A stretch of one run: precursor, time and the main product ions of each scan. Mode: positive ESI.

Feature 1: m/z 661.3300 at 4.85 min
Peak m/z	52.9041	54.0361	104.1080	129.0283	135.0805	136.0857	184.0762	209.1170	299.1413	379.2230	478.0182	493.2670
Rel. Int.	4	5	6	5	100	6	28	54	7	5	6	11

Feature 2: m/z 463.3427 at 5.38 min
Peak m/z	71.0857	81.0698	95.0854	107.0855	109.1013	119.0854	131.0856	135.1166	184.0733	211.1481	427.3209	429.3370	447.3466	463.3475
Rel. Int.	60	63	70	46	54	49	39	39	100	42	42	42	44	81

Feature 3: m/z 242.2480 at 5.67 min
Peak m/z	55.0547	57.0703	69.0701	70.0653	71.0857	81.0699	83.0855	84.0808	85.1011	95.0854	97.1011	163.1479	181.1594	242.2511
Rel. Int.	11	16	15	12	14	13	17	13	7	8	11	9	7	100

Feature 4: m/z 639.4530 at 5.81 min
Peak m/z	59.0498	81.0705	83.0861	87.0447	95.0862	217.0845	359.2171	359.2543	360.2256	361.2323	362.2354	447.3868	621.4567	639.4538
Rel. Int.	3	3	3	10	4	3	42	6	11	94	19	6	7	100

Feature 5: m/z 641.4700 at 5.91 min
Peak m/z	325.2166	359.2163	360.2206	361.2321	362.2358	641.4736
Rel. Int.	4	6	6	100	28	35

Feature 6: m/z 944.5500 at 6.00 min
Peak m/z	71.0677	81.0705	86.0965	101.9648	146.9819	401.9987	492.3189	603.5499	625.5272	808.6003	936.9401
Rel. Int.	3	5	48	3	100	4	5	5	14	7	4

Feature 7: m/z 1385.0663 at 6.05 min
Peak m/z	81.0707	86.0963	95.0858	146.9819	184.0735	185.0794	246.8295	427.1324	625.5309	626.5248	710.4525	749.5343	808.5889	929.9644
Rel. Int.	5	39	3	100	71	5	4	3	13	7	4	4	9	4

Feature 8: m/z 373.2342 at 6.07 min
Peak m/z	90.9765	95.0860	99.8937	327.2258	328.2310	373.2379
Rel. Int.	96	5	5	100	10	30

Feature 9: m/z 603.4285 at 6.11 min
Peak m/z	77.9696	89.9696	91.9287	103.9851	116.9938	131.0087	253.1202	267.1330	281.1514	297.9572	307.0696	324.2029	325.2115	382.4504
Rel. Int.	29	6	6	10	27	8	7	72	7	6	7	100	30	7

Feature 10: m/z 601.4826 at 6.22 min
Peak m/z	58.0268	77.9694	81.0706	103.9856	116.9939	161.0190	167.2174	224.7444	257.0421	267.1364	323.1959	324.2079	358.8130	601.4827
Rel. Int.	5	9	7	7	7	6	6	8	7	37	6	35	9	100

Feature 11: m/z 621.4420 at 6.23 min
Peak m/z	264.2717	323.1985	325.2176	336.7200	341.2059	342.2135	343.2216	344.2249	621.4482
Rel. Int.	4	5	3	3	21	5	100	18	7

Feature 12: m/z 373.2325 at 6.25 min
Peak m/z	78.0667	90.9766	327.2263	328.2332	373.2369
Rel. Int.	4	100	79	9	27

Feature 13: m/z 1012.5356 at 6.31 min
Peak m/z	86.0964	129.1439	146.9817	372.4158	625.5195	808.5953	949.3474
Rel. Int.	46	7	100	6	11	11	8

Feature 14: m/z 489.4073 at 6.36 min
Peak m/z	59.0608	64.0823	80.9486	90.9774	117.0442	127.9748	148.9836	158.9658	216.9711	217.0828	230.9825	436.4309
Rel. Int.	100	4	4	18	4	4	5	6	7	7	4	4

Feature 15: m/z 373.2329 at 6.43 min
Peak m/z	90.9766	268.2288	327.2263	328.2345
Rel. Int.	100	4	91	19

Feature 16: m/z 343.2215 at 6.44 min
Peak m/z	55.9658	62.9824	67.0614	69.9892	87.0446	90.0133	90.9775	106.0519	107.9679	113.0981	138.0322	299.1977	343.2226
Rel. Int.	4	6	4	4	9	5	23	5	18	6	5	8	100

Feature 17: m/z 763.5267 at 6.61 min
Peak m/z	86.0968	101.0716	184.0735	185.0795	186.0800	423.9943	637.9520
Rel. Int.	12	4	100	24	14	4	5

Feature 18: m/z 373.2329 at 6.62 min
Peak m/z	90.9765	158.9659	327.2263	328.2353	342.0474	373.2382
Rel. Int.	100	4	88	18	4	16

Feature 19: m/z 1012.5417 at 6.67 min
Peak m/z	73.0474	86.0964	91.0580	146.9817	167.0560	237.0830	264.8881	285.0133	299.0658	355.0767	359.0335	391.9948	583.0826	625.5251
Rel. Int.	6	43	30	100	9	36	6	21	30	27	9	6	7	7

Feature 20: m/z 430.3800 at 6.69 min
Peak m/z	57.0703	71.0857	90.9765	136.0884	149.0962	158.9639	163.1116	164.0831	165.0909	166.0942	177.0909	205.1223	226.9512	430.3798
Rel. Int.	4	4	37	4	4	23	6	37	100	14	4	13	15	52

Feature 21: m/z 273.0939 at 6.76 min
Peak m/z	62.9824	87.0449	109.8962	150.1040	273.0938
Rel. Int.	1	4	1	4	100

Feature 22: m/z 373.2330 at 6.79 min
Peak m/z	57.9548	83.0024	90.9765	158.9652	327.2264	328.2358	329.2448
Rel. Int.	4	3	100	6	80	21	5

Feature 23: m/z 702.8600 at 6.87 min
Peak m/z	90.9766	158.9640	184.0751	226.9513	294.9420	362.9307	527.6841	657.8694
Rel. Int.	67	73	4	100	10	5	4	3

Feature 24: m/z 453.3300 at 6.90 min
Peak m/z	80.9485	89.0603	90.9771	133.0460	158.9657	178.8233	187.0366	188.0420	413.2695
Rel. Int.	6	6	9	5	5	5	100	9	9

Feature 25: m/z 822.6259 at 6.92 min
Peak m/z	86.0965	146.9820	184.0733	185.0789
Rel. Int.	28	17	100	4

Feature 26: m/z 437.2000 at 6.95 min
Peak m/z	75.9178	90.9773	115.0051	186.1286	225.0460	338.3384	371.2209
Rel. Int.	22	100	28	24	26	30	35

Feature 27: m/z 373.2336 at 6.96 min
Peak m/z	90.9765	95.0867	126.0232	243.3043	327.2260	328.2350
Rel. Int.	100	3	3	3	85	19

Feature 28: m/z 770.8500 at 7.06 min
Peak m/z	86.0973	90.9765	158.9639	184.0734	226.9511	294.9417	362.9315
Rel. Int.	9	31	35	100	62	7	10

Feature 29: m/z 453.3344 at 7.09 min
Peak m/z	51.9143	57.0707	80.9487	90.9774	115.1456	168.0262	187.0364	413.2707	453.3385
Rel. Int.	4	6	5	12	5	5	100	11	9

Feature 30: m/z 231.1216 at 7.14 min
Peak m/z	86.0608	87.0440	90.9770	135.0041	162.9976	172.0967	173.1015	174.1296	184.8916	231.1251
Rel. Int.	5	100	7	4	20	51	3	7	8	31

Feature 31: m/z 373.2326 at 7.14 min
Peak m/z	90.9766	125.8647	136.8659	197.9550	277.7001	327.2267	328.2308
Rel. Int.	95	4	3	4	4	100	25

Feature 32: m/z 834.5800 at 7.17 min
Peak m/z	57.0706	67.0549	81.0704	86.0964	95.0858	109.1020	146.9818	184.0735	494.5717	611.8077	614.9833	651.5421	651.9711	652.5346
Rel. Int.	4	3	4	58	4	3	100	28	4	3	3	17	3	5

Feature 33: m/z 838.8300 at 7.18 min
Peak m/z	86.0926	86.0964	87.0446	90.9766	146.9833	158.9640	184.0734	185.0788	226.9512	362.9291
Rel. Int.	3	17	4	25	4	41	100	5	47	3

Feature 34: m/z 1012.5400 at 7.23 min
Peak m/z	81.0709	86.0963	146.9816	304.2637	350.2662	602.5598	751.3760	808.6069
Rel. Int.	4	45	100	9	40	5	5	8

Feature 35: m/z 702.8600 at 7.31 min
Peak m/z	90.9775	158.9640	226.9515	294.9412	362.9333
Rel. Int.	64	63	100	3	9

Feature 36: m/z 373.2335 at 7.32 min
Peak m/z	90.9766	158.9659	170.9660	232.8985	258.1656	264.9983	327.2265	328.2292	349.7907
Rel. Int.	100	5	5	3	3	3	80	23	4

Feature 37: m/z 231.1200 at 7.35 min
Peak m/z	87.0441	90.9776	162.9977	172.0967	174.1303	231.1212
Rel. Int.	100	10	14	53	8	30

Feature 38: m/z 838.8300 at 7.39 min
Peak m/z	73.0289	86.0974	87.0448	90.9766	146.9824	158.9662	184.0736	185.0791	226.9513	268.8699	329.9930	362.9320	430.9202	530.6445
Rel. Int.	3	19	3	37	4	44	100	4	79	3	3	12	5	3

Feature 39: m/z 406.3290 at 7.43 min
Peak m/z	90.9771	133.8589	134.9951	135.0030	138.8936	151.0989	184.0733	203.0680	349.3159	360.3241	361.3328	402.9938	403.9636	406.3302
Rel. Int.	5	6	5	36	5	6	36	9	6	91	24	5	6	100

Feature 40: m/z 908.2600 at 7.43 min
Peak m/z	73.0476	91.0573	167.0553	225.0430	239.0986	240.0994	299.0614	300.0657	305.9841	355.0705	356.0766	359.0281	360.0352	361.0334
Rel. Int.	21	100	38	25	41	21	30	21	15	25	21	25	22	17

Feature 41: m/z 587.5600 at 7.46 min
Peak m/z	76.0622	90.9774	148.9833	230.1930	297.9576	315.1928	343.2264	422.7303	453.6808	524.8257
Rel. Int.	50	99	51	46	45	100	45	47	43	48

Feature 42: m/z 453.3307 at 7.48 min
Peak m/z	81.0569	83.0625	88.9997	90.9774	95.9843	187.0394	188.0424	327.8874	371.7018	413.2657
Rel. Int.	4	4	4	19	4	100	5	4	5	11

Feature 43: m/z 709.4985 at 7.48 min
Peak m/z	77.8892	90.9767	194.0710	249.0824	367.0732	590.0233	641.5102	642.5157	643.5262
Rel. Int.	3	31	4	3	4	4	100	54	7

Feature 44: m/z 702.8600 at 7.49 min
Peak m/z	90.9766	158.9639	226.9311	226.9514	362.9336
Rel. Int.	69	55	5	100	10

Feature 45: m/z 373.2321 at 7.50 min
Peak m/z	90.9766	103.9776	187.2274	246.2251	327.2265	328.2319
Rel. Int.	100	3	3	3	78	27

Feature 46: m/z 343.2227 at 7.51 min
Peak m/z	87.0447	90.9775	94.9859	107.9676	219.0678	233.8299	299.1978	343.2217
Rel. Int.	13	26	6	11	6	6	12	100

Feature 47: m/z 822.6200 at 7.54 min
Peak m/z	86.0966	146.9817	184.0734
Rel. Int.	33	28	100

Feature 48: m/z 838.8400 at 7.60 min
Peak m/z	86.0973	90.9767	125.0012	146.8558	146.9830	158.9640	184.0734	185.0784	226.9514	362.9292	430.9203
Rel. Int.	18	28	4	3	5	37	100	4	63	6	4

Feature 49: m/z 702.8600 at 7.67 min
Peak m/z	86.0964	90.9765	125.0011	158.9639	184.0733	185.0791	226.9203	226.9305	226.9513	227.9582	294.9381	362.9256
Rel. Int.	9	48	3	56	77	4	4	4	100	3	5	13

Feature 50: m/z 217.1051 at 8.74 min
Peak m/z	128.9521	155.0717	172.9537	176.9324	176.9742	177.9691	193.9471	194.9435	194.9851	195.9432	198.1150	200.1281	212.9541	217.1046
Rel. Int.	4	3	7	6	8	3	8	100	3	11	3	31	8	18

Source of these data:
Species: Homo sapiens
Instrument: Q Exactive
Preparation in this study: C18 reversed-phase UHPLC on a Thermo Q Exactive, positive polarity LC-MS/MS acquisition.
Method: C18 RP-UHPLC, positive mode, Q Exactive
Material: blood plasma
Title: ONR HumanStudy
MassIVE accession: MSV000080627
